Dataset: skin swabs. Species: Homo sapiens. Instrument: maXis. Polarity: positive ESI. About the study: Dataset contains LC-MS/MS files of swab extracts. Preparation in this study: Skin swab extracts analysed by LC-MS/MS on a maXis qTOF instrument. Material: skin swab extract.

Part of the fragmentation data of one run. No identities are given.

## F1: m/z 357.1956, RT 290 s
155.102   56.6
198.086   91.5
231.025   100.0
254.214   83.0
254.252   51.9
256.213   59.4
261.188   95.3
269.202   67.9
272.206   39.6
297.223   74.5
320.198   41.5
320.229   85.8
355.187   40.6

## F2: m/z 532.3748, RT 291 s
113.061   26.8
144.074   27.3
150.046   23.2
191.126   22.4
221.128   27.8
243.117   28.1
284.028   27.1
334.190   25.0
356.305   22.7
364.196   85.5
400.295   45.4
451.138   35.3
529.348   24.2
532.379   100.0

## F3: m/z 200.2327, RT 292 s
97.099   15.0
121.099   2.3
158.978   4.7
181.157   4.5
200.234   100.0

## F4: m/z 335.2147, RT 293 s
113.093   17.0
161.128   8.1
185.133   26.9
201.162   10.6
253.192   26.2
271.205   100.0
272.207   19.8
273.219   11.4
289.216   58.3
290.220   8.6
299.201   7.0
307.227   34.6
308.238   7.1
317.213   22.5

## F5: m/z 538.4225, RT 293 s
110.035   2.0
171.133   2.1
177.143   2.2
220.152   2.9
256.262   3.8
281.097   2.4
281.195   2.1
300.285   8.7
333.247   2.1
388.339   14.2
389.339   6.0
476.387   3.8
477.392   2.3
538.429   100.0

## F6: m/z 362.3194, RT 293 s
157.102   10.2
198.041   13.7
212.235   100.0
213.241   7.9
236.936   9.9
242.191   7.3
295.186   6.8
301.162   5.4
315.060   8.4
315.162   7.5
319.229   7.3
325.135   8.0
347.196   8.2
360.311   8.4

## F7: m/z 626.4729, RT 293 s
89.059   58.7
133.085   34.4
156.098   28.1
177.108   29.3
193.047   31.5
217.107   30.5
226.252   34.4
300.285   100.0
344.315   35.8
397.168   27.9
432.370   51.0
517.242   29.6
564.446   26.7
565.441   41.8

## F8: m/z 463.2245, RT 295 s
101.061   32.9
117.089   29.5
133.093   47.3
147.097   27.4
167.105   32.5
191.104   24.0
206.121   24.7
246.151   29.5
257.034   28.4
271.182   30.1
287.197   100.0
389.176   30.8
407.234   26.0
413.311   33.9

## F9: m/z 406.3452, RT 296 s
130.056   23.3
137.092   21.2
173.122   29.5
177.087   21.8
183.176   32.4
212.238   100.0
213.240   62.8
256.195   22.7
256.262   18.9
371.179   25.1
376.755   21.2
381.221   23.3
400.276   20.6
404.193   22.1

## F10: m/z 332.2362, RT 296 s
97.063   6.2
98.981   6.0
110.103   6.6
124.073   5.8
127.073   7.6
149.058   8.7
176.990   6.8
188.126   100.0
217.197   5.4
220.138   5.8
241.201   8.9
279.239   5.6
297.235   5.8
315.121   5.4

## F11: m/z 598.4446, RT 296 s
89.057   37.6
133.085   100.0
175.095   35.0
177.112   53.3
193.048   74.7
247.148   35.3
299.199   38.2
385.096   52.1
429.128   28.8
473.146   27.6
547.331   30.2
550.034   30.8
596.463   35.9
598.449   98.9

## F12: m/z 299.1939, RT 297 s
145.101   12.5
146.099   1.8
147.112   2.4
159.123   2.2
171.114   2.1
196.137   2.1
197.132   1.9
199.149   2.3
238.167   2.1
245.153   2.7
253.196   2.8
284.174   2.3
297.185   2.9
299.198   100.0

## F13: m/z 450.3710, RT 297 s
148.105   3.8
177.050   3.5
205.145   2.5
212.236   37.3
213.236   9.2
214.242   3.6
223.152   5.5
227.118   3.1
254.207   2.5
377.178   4.6
384.259   3.0
391.079   3.1
405.336   3.0
450.377   100.0

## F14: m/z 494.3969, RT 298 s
89.056   13.8
155.006   7.2
204.127   7.1
212.236   38.3
217.109   8.9
238.145   8.2
253.268   7.6
254.251   7.8
255.167   7.6
319.266   7.9
383.252   8.3
491.337   7.8
492.389   7.5
494.403   100.0

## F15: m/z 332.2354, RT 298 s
97.069   45.5
98.982   83.0
105.033   58.2
161.101   46.1
174.975   52.1
175.115   46.1
176.991   64.9
188.125   100.0
223.011   84.2
252.995   47.9
281.126   72.1
290.156   52.1
297.177   73.3
315.214   50.3

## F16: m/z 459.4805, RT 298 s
230.246   100.0
231.248   19.0
459.487   30.1

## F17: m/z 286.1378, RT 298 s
135.039   53.1
151.098   13.3
175.106   11.7
185.091   13.3
201.055   100.0
202.054   19.7
241.107   17.3
249.178   13.6
266.217   15.5

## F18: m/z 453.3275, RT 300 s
159.115   31.2
187.145   28.8
191.175   26.2
201.163   37.4
205.158   22.3
213.163   24.5
215.178   29.8
219.172   44.0
235.163   40.8
241.196   19.5
247.165   21.1
407.327   100.0
408.333   34.3
435.323   24.3

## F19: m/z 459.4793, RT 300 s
230.245   100.0
231.250   15.1
459.485   40.3

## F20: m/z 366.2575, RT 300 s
117.089   23.6
137.128   20.5
156.067   31.7
167.104   24.7
173.128   16.6
196.092   17.1
214.076   16.6
225.168   22.6
305.195   16.6
329.170   19.5
348.251   84.4
349.021   19.7
349.246   20.8
366.262   100.0

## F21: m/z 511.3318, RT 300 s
115.076   4.9
164.098   5.9
171.132   5.6
184.046   5.8
221.144   6.8
267.211   6.5
350.234   5.0
352.133   6.0
375.220   5.7
389.322   9.5
428.730   4.9
500.344   4.9
508.835   9.1
511.337   100.0

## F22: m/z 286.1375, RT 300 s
135.045   49.3
145.985   65.9
153.092   53.6
159.048   47.8
168.066   53.6
169.018   60.1
173.062   44.9
181.097   44.2
185.131   58.0
196.119   73.9
201.055   97.8
226.190   42.8
247.128   49.3
269.172   100.0

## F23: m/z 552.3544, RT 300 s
147.099   4.8
149.019   4.5
183.171   4.9
213.107   4.2
230.247   7.2
296.257   4.4
313.188   4.4
511.338   100.0
512.346   26.3
513.351   5.8
520.650   6.1
536.391   5.6
550.436   6.0
552.363   11.0

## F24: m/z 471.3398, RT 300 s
133.097   26.9
159.109   24.4
163.141   33.5
189.163   33.7
201.163   52.5
219.169   100.0
235.166   30.5
247.164   26.2
249.167   24.4
407.329   41.8
408.336   25.3
435.308   29.4
453.303   28.7
453.334   89.6

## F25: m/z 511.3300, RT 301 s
101.060   11.5
151.098   8.8
228.135   11.9
251.060   8.9
281.103   9.1
319.234   8.8
324.146   11.0
353.214   12.3
482.237   10.0
504.838   11.0
506.478   11.5
508.384   10.7
509.328   14.0
511.337   100.0

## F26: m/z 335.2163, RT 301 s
171.114   8.8
173.098   6.7
215.145   10.3
241.200   7.2
253.190   8.9
271.204   23.8
272.207   17.9
273.224   15.1
289.214   6.9
317.208   100.0
318.210   21.3
319.233   7.5
333.206   9.6
335.212   10.3

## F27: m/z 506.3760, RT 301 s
125.086   38.3
179.105   31.8
235.161   36.9
244.123   31.0
261.183   63.9
315.225   28.8
411.207   34.3
424.246   34.7
453.340   81.0
454.341   100.0
455.334   36.9
472.355   36.1
492.368   29.9
504.287   32.8

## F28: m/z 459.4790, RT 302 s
101.058   42.1
103.038   21.8
230.247   100.0
231.253   25.5
242.211   16.1
288.130   18.4
313.187   15.1
335.227   18.4
395.173   16.3
441.060   15.1
445.157   22.2
448.233   20.1
457.266   20.1
459.481   55.3

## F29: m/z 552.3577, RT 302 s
133.086   3.0
149.022   44.4
150.024   3.1
193.048   100.0
194.054   7.9
228.124   4.7
341.062   8.8
385.089   40.6
386.089   10.6
387.091   3.4
511.337   7.0
533.110   15.1
534.105   5.9
535.111   2.8

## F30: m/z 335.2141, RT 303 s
123.118   9.4
149.020   9.1
201.160   13.2
211.145   8.5
271.202   36.6
272.209   9.3
285.158   5.9
289.215   8.2
291.230   5.8
299.195   7.5
317.210   100.0
318.215   22.1
333.224   9.0
335.215   31.1

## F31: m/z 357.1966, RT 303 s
147.049   93.9
147.103   75.6
267.056   42.6
279.168   73.0
285.022   46.1
287.157   53.9
292.802   72.1
295.198   40.9
308.043   90.4
315.197   100.0
331.131   46.1
339.184   64.3
355.209   66.0
355.242   41.7

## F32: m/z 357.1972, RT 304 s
209.111   5.0
239.125   4.2
249.218   4.9
254.211   5.4
255.158   6.6
257.222   8.9
313.181   5.5
316.903   4.4
318.208   5.2
335.077   9.9
338.271   5.8
339.190   19.7
355.187   8.1
357.201   100.0

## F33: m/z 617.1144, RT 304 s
117.090   75.7
133.088   40.2
177.101   41.0
179.116   53.8
193.051   77.3
237.068   100.0
300.081   42.3
327.215   49.6
380.891   50.4
403.183   47.9
484.700   47.9
560.950   38.9
599.438   62.0
614.440   41.0

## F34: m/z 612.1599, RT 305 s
85.063   31.5
193.050   100.0
203.138   28.6
237.074   71.1
238.087   32.5
293.137   31.8
357.207   45.6
385.089   88.6
386.087   37.9
423.102   28.6
429.125   30.8
577.125   99.8
594.418   35.7
609.367   30.8

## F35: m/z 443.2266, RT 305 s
158.075   9.1
241.939   8.8
244.077   9.6
269.178   9.0
295.207   8.9
311.130   10.5
341.067   15.2
389.243   11.1
399.167   30.8
400.205   12.8
407.188   10.7
429.060   9.6
429.118   100.0
443.233   56.4

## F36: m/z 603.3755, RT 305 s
133.083   17.6
150.028   11.8
193.048   14.7
251.147   11.8
269.170   18.8
273.226   11.6
355.185   21.3
357.203   100.0
357.265   11.8
358.211   41.3
359.203   21.6
454.107   11.0
478.280   12.8
567.289   12.4

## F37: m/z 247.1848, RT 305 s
95.084   13.5
105.068   4.2
135.119   4.8
137.127   7.4
154.128   5.3
155.142   67.1
156.147   11.1
173.149   5.0
175.163   5.1
201.166   6.3
229.111   4.9
229.180   100.0
230.184   5.7
231.132   5.7

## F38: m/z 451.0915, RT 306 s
135.080   75.2
151.094   66.1
212.209   58.7
225.186   66.9
226.139   100.0
231.257   55.4
267.153   61.2
271.202   82.6
281.123   59.5
357.135   67.8
381.278   71.1
408.129   56.2
435.285   89.3
446.244   56.2

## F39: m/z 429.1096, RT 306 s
129.053   40.3
177.111   63.6
193.128   51.5
219.068   45.2
227.205   53.9
238.083   38.8
254.236   54.4
317.188   37.9
361.144   36.9
385.090   100.0
386.097   48.6
394.672   49.1
427.120   37.9
427.228   65.1

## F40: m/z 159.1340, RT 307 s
89.059   16.1
97.063   13.9
97.989   12.9
103.065   14.0
115.079   15.2
139.115   11.5
141.089   8.7
143.100   5.5
159.136   100.0

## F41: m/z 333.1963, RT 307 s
163.107   42.7
187.105   49.6
203.101   38.7
214.076   35.9
245.153   26.6
269.185   43.6
271.165   27.4
271.199   100.0
279.229   43.6
287.200   93.9
289.213   33.5
296.188   31.4
315.152   28.6
315.189   28.6

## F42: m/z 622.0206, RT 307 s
87.077   75.4
167.933   78.2
178.115   72.7
193.047   73.6
202.116   85.4
205.156   84.5
222.170   75.4
291.949   81.8
329.961   100.0
338.184   85.4
386.118   82.7
393.979   96.3
499.125   80.0
506.820   95.4

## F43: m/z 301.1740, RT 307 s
105.064   100.0
145.097   65.2
147.105   86.9
156.083   53.9
159.114   65.2
165.088   64.4
167.106   58.3
199.145   93.9
251.258   60.9
255.204   56.5
256.180   63.5
256.218   72.1
257.217   66.9
285.206   56.5

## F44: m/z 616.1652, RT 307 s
147.098   8.7
166.083   5.7
177.107   8.6
249.166   8.5
497.146   13.3
498.145   21.8
499.160   18.4
549.232   6.1
557.163   26.6
558.162   19.9
559.164   5.7
614.191   6.1
614.401   11.6
616.174   100.0

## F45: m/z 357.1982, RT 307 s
97.063   29.6
159.116   41.3
223.202   40.8
245.199   33.3
309.262   30.8
314.210   25.8
316.927   27.9
323.216   37.5
332.299   56.7
355.161   40.0
355.195   29.2
355.230   34.6
355.273   55.4
357.198   100.0

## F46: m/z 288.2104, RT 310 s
106.047   100.0
107.085   29.9
121.011   30.5
123.115   17.2
161.129   26.6
170.101   16.3
211.210   16.6
228.119   18.6
229.193   18.8
231.003   21.6
244.145   22.7
246.052   21.1
269.204   18.6
286.267   18.6

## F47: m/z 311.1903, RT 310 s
98.983   68.8
143.011   100.0
208.812   13.3
221.115   11.9
247.207   8.0
268.906   4.2
295.166   12.0
309.214   10.2

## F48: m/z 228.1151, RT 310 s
139.072   56.7
153.121   88.4
171.087   100.0
186.936   28.3
204.979   51.7
211.165   55.0

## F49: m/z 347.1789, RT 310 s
101.060   55.6
113.133   57.1
163.113   72.6
181.155   71.8
195.117   76.8
200.171   100.0
203.137   69.0
205.082   52.8
219.094   71.8
231.058   58.5
267.901   62.7
276.141   58.5
314.207   64.1
345.221   97.2

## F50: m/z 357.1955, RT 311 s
97.097   12.5
127.073   9.9
145.096   18.0
174.958   17.6
175.073   20.0
249.077   15.8
263.202   15.4
274.996   16.5
302.953   14.9
311.195   16.0
317.206   26.8
339.190   100.0
340.187   31.4
355.245   17.8

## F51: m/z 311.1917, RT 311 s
98.981   65.3
143.009   100.0
224.998   15.8
234.107   20.0
237.099   18.9
258.881   7.9
275.191   16.8
292.223   15.3
295.222   11.3
309.187   23.2

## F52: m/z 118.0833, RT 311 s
118.082   100.0
118.120   19.0
118.140   17.4

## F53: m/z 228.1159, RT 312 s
95.085   20.0
151.108   16.2
210.130   19.1
228.114   100.0

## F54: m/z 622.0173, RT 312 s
133.082   79.8
133.098   63.6
149.025   83.8
193.050   94.8
206.121   78.6
221.134   57.2
237.068   59.0
339.169   56.6
386.103   100.0
386.242   80.9
392.211   91.9
413.976   63.0
515.169   60.1
620.418   95.9

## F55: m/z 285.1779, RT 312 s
85.065   22.3
193.160   18.5
197.097   18.2
208.123   18.5
210.096   18.9
225.128   19.8
231.132   19.1
239.188   20.5
250.261   25.3
267.165   41.7
267.998   18.2
268.178   17.3
268.264   100.0
268.307   18.9

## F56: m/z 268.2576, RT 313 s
95.087   100.0
113.096   81.7
135.069   50.0
175.111   68.4
177.112   77.5
223.117   34.2
223.205   65.8
227.083   92.5
251.140   79.2
251.180   63.4

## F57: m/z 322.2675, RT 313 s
92.057   14.5
109.099   13.5
161.130   13.6
175.145   13.8
202.160   12.8
242.155   12.9
243.212   31.9
254.243   12.6
261.222   20.3
303.194   12.6
303.211   16.7
304.260   13.3
305.238   12.2
322.270   100.0

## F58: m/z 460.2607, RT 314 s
119.083   83.7
129.087   4.4
135.078   18.5
147.062   6.7
228.115   4.4
238.009   5.7
268.218   4.6
281.138   24.5
282.138   10.1
311.215   4.6
409.199   4.9
415.209   100.0
416.213   29.8
458.337   4.8

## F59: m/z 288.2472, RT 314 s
95.082   4.9
106.085   52.5
119.084   5.2
159.126   4.7
181.123   5.3
191.033   4.6
213.162   4.8
227.200   34.9
228.114   6.2
229.112   4.7
261.218   4.9
269.155   5.2
271.242   4.6
288.251   100.0

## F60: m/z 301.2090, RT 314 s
97.096   7.2
109.063   7.4
146.098   7.2
149.131   9.8
159.112   8.0
167.076   7.2
183.119   8.1
189.124   7.6
193.120   9.9
255.208   20.6
256.209   18.9
283.204   9.0
284.122   12.2
301.212   100.0

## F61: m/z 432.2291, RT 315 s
91.052   14.1
117.052   9.0
119.082   87.3
135.078   28.4
267.048   7.3
281.132   33.1
282.144   11.9
297.081   7.4
297.228   7.6
371.994   7.5
413.240   8.2
415.212   100.0
416.214   29.9
423.100   8.2

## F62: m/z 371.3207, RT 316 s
141.121   5.6
209.190   6.8
228.036   5.4
250.800   6.5
268.261   100.0
269.258   10.5
294.174   5.4
311.225   5.4
353.163   5.0
356.209   45.1
357.208   5.6
357.236   5.0
369.244   5.6
371.322   42.4

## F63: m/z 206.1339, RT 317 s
94.064   6.3
95.047   6.5
102.043   6.5
105.067   12.9
139.001   4.7
143.995   5.5
161.101   5.3
161.131   100.0
161.158   5.1
170.121   2.1
188.128   17.6

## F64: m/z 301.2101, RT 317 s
95.085   18.8
129.056   21.2
137.115   17.1
185.128   24.2
193.125   23.4
199.147   44.2
202.020   16.2
255.210   22.5
257.219   34.4
261.174   22.3
282.168   17.3
285.110   20.3
285.217   26.4
301.213   100.0

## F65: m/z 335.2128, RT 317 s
109.097   2.6
165.087   3.0
195.139   2.6
221.127   3.1
229.154   2.9
234.111   2.7
243.208   5.2
269.184   3.6
273.222   3.4
288.197   7.5
289.216   4.9
299.072   2.8
319.223   3.9
335.218   100.0

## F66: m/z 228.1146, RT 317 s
95.081   6.0
125.092   14.3
158.122   24.2
163.942   12.2
228.118   100.0

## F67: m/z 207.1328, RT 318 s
76.075   10.3
102.049   7.4
105.069   6.9
120.090   9.5
151.075   13.0
161.132   100.0
162.130   5.6
170.117   10.7
188.134   13.9
189.121   6.0
189.141   8.7

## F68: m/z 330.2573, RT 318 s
97.099   8.6
127.061   7.5
163.073   7.1
187.060   7.0
189.156   7.0
195.134   28.4
233.066   7.2
268.263   100.0
269.268   23.0
271.082   9.8
277.214   12.0
283.165   7.6
287.197   7.8
295.225   12.3

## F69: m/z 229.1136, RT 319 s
186.954   64.0
192.180   81.4
197.079   87.2
204.962   100.0
208.986   47.7
229.112   82.6

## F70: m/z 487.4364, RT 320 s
226.215   3.6
227.196   13.8
244.225   100.0
245.230   14.9
246.227   2.0
485.281   3.0

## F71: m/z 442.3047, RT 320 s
135.079   6.0
135.111   5.4
197.002   5.8
201.133   4.5
244.233   4.8
282.195   6.6
334.202   5.0
336.221   4.7
342.089   4.9
362.329   14.8
363.328   4.5
440.258   3.8
440.316   4.1
442.311   100.0

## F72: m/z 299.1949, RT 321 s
155.083   12.1
156.081   10.2
160.092   9.4
169.105   10.2
173.120   9.1
187.157   11.6
197.132   11.3
198.133   8.9
210.137   8.8
211.147   35.9
238.172   10.7
253.194   100.0
254.194   23.3
289.254   13.2

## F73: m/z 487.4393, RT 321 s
181.098   6.3
189.144   6.4
212.233   6.1
244.224   100.0
245.230   14.2
253.191   6.8
333.189   6.6
361.181   7.2
406.352   12.1
407.357   10.3
453.215   7.1
485.332   5.5
485.353   5.5
485.782   6.0

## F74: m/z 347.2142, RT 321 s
133.066   11.7
161.092   11.7
163.125   10.9
163.143   10.5
181.146   8.9
183.117   14.5
211.204   9.6
302.202   11.9
329.242   22.4
337.692   11.3
341.144   8.7
345.137   12.0
345.223   11.0
347.216   100.0

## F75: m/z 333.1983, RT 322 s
105.069   8.5
171.081   10.1
189.127   8.6
190.130   16.8
213.128   9.5
226.213   100.0
227.219   15.7
243.184   21.8
269.192   17.1
271.205   8.1
287.199   62.3
289.143   7.9
289.197   11.5
315.194   14.7

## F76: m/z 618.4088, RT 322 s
101.059   2.4
177.115   1.9
217.100   4.2
261.126   3.3
305.153   2.1
334.196   4.2
353.134   2.2
439.244   1.8
468.331   2.7
498.151   3.6
540.008   2.2
557.159   3.0
616.176   4.7
618.416   100.0

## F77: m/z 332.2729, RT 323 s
145.098   12.3
146.107   8.6
181.918   15.0
199.109   8.8
226.214   100.0
227.212   10.6
267.170   9.6
269.199   9.7
278.238   15.1
285.193   8.4
287.195   9.8
295.224   8.5
313.153   8.5
332.277   30.9

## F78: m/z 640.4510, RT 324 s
133.083   6.5
177.114   7.7
193.048   12.9
264.179   11.6
358.293   38.0
402.316   77.1
403.320   23.5
446.345   100.0
447.354   22.4
490.371   59.8
491.375   17.7
534.404   17.3
535.401   7.0
622.445   8.3

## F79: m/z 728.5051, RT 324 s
131.063   12.0
358.290   31.4
402.316   42.3
403.313   10.5
446.345   57.6
447.361   19.1
490.372   100.0
491.378   24.8
534.396   83.0
535.397   15.0
546.366   16.0
578.425   20.2
622.459   14.2
728.510   78.6

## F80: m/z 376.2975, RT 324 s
189.162   2.7
194.138   3.8
226.215   100.0
227.219   15.3
319.219   2.2
323.212   2.1

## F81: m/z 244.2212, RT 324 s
197.187   11.8
217.161   13.2
225.194   17.4
226.213   5.3
227.201   18.9
244.225   100.0

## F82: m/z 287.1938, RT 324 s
91.051   61.6
149.092   55.8
171.075   38.5
172.082   50.0
197.133   53.8
199.120   61.6
213.121   83.3
214.135   46.2
224.213   78.2
227.135   42.3
241.207   47.4
268.171   52.6
270.188   100.0
285.268   72.4

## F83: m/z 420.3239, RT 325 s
226.214   100.0
227.218   14.9
420.330   42.6

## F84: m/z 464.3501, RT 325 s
133.083   2.4
157.119   2.0
175.108   2.1
226.214   100.0
227.219   11.7
282.188   2.1
318.150   2.4
373.229   2.0
420.324   2.5

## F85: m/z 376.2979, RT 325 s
107.079   7.3
194.134   10.0
208.854   17.3
212.150   6.3
225.129   9.6
226.215   100.0
227.219   18.2
228.216   6.2
243.174   6.2
282.270   6.3
283.204   5.7
299.196   5.7
317.171   6.5
357.268   8.0

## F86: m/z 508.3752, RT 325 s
89.057   2.7
133.085   2.4
147.102   3.7
176.124   2.0
188.101   2.1
226.214   100.0
227.219   10.0
326.219   4.1
464.361   3.0
499.366   2.3
506.326   2.0
508.382   56.1

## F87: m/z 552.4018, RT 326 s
133.088   4.0
147.099   4.7
176.079   5.9
226.215   100.0
227.208   5.2
228.223   6.9
261.217   4.6
330.171   4.0
341.063   4.1
354.734   4.0
358.296   4.3
359.292   4.9
508.388   5.9
552.406   84.0

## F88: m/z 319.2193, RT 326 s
111.115   31.5
139.114   18.0
161.131   21.6
165.123   22.5
179.101   21.8
219.136   30.9
226.217   25.2
255.215   30.8
258.198   21.4
273.220   22.5
301.215   55.8
303.187   26.1
317.211   38.3
319.224   100.0

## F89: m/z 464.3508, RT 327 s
101.057   4.9
145.040   4.5
150.114   4.3
151.148   6.4
226.132   3.9
226.215   100.0
227.216   4.6
249.952   5.1
271.199   3.6
282.195   8.3
329.254   4.0
420.345   4.9
446.454   4.4
464.358   58.3

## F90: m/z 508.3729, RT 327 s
89.052   21.3
143.068   20.1
162.117   18.7
191.124   21.4
205.148   24.8
226.212   100.0
227.224   21.6
249.190   17.2
271.141   19.9
283.196   17.5
302.209   17.9
383.076   22.2
453.329   18.7
491.219   16.8

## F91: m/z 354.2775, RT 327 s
103.072   100.0
116.066   25.6
123.114   28.4
175.134   72.1
179.105   50.9
214.166   25.6
229.203   28.7
243.210   25.3
273.230   26.7
289.212   29.9
307.232   60.6
335.229   36.2
336.219   33.3
337.247   39.4
